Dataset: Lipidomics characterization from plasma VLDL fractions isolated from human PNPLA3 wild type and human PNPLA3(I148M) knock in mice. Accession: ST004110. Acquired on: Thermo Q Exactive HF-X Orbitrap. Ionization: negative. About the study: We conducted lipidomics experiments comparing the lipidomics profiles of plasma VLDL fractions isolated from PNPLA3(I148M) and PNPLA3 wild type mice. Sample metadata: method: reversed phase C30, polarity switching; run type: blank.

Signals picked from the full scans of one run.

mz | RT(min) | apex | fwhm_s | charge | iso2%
639.5619 | 21.67 | 1.7e5 | 53 | - | -
374.9072 | 21.67 | 1.6e5 | 30 | - | -
715.6141 | 21.67 | 1.3e5 | 12 | - | -
681.6126 | 21.67 | 1.0e5 | 5 | - | -
721.7091 | 21.69 | 2.1e5 | 21 | - | -
456.8979 | 21.69 | 1.7e5 | 33 | - | -
874.9061 | 21.69 | 1.7e5 | 7 | - | -
681.6693 | 21.69 | 1.6e5 | 69 | - | -
414.1250 | 21.69 | 1.5e5 | 10 | - | -
694.6829 | 21.69 | 1.3e5 | 10 | - | -
515.4567 | 21.69 | 1.3e5 | 19 | - | -
534.8670 | 21.69 | 1.2e5 | 9 | - | -
248.9372 | 21.70 | 2.4e5 | 10 | - | -
1000.0448 | 21.70 | 1.5e5 | 14 | - | -
247.9801 | 21.70 | 1.4e5 | 9 | - | -
486.9521 | 21.70 | 1.3e5 | 28 | - | -
365.1353 | 21.70 | 1.3e5 | 5 | - | -
287.0695 | 21.70 | 1.2e5 | 5 | - | -
530.4699 | 21.70 | 1.0e5 | 4 | - | -
698.6609 | 21.70 | 9.8e4 | 4 | - | -
581.5127 | 21.72 | 1.7e5 | 71 | - | -
875.8816 | 21.72 | 1.6e5 | 15 | - | -
244.1065 | 21.72 | 1.6e5 | 4 | - | -
670.6306 | 21.72 | 1.4e5 | 26 | - | -
877.8600 | 21.72 | 1.4e5 | 14 | - | -
584.8417 | 21.72 | 1.3e5 | 27 | - | -
200.9191 | 21.72 | 1.0e5 | 10 | - | -
467.9481 | 21.72 | 9.3e4 | 7 | - | -
571.5191 | 21.73 | 2.1e5 | 44 | - | -
749.7239 | 21.73 | 1.4e5 | 10 | - | -
494.8530 | 21.73 | 1.4e5 | 26 | - | -
777.7700 | 21.73 | 1.2e5 | 7 | - | -
458.8949 | 21.75 | 2.1e5 | 77 | - | -
426.4039 | 21.75 | 1.7e5 | 26 | - | -
317.0968 | 21.75 | 1.7e5 | 12 | - | -
284.9430 | 21.75 | 1.4e5 | 22 | - | -
637.6428 | 21.75 | 1.4e5 | 17 | - | -
472.9111 | 21.75 | 1.3e5 | 16 | - | -
865.8495 | 21.75 | 1.3e5 | 6 | - | -
581.5773 | 21.76 | 1.4e5 | 14 | - | -
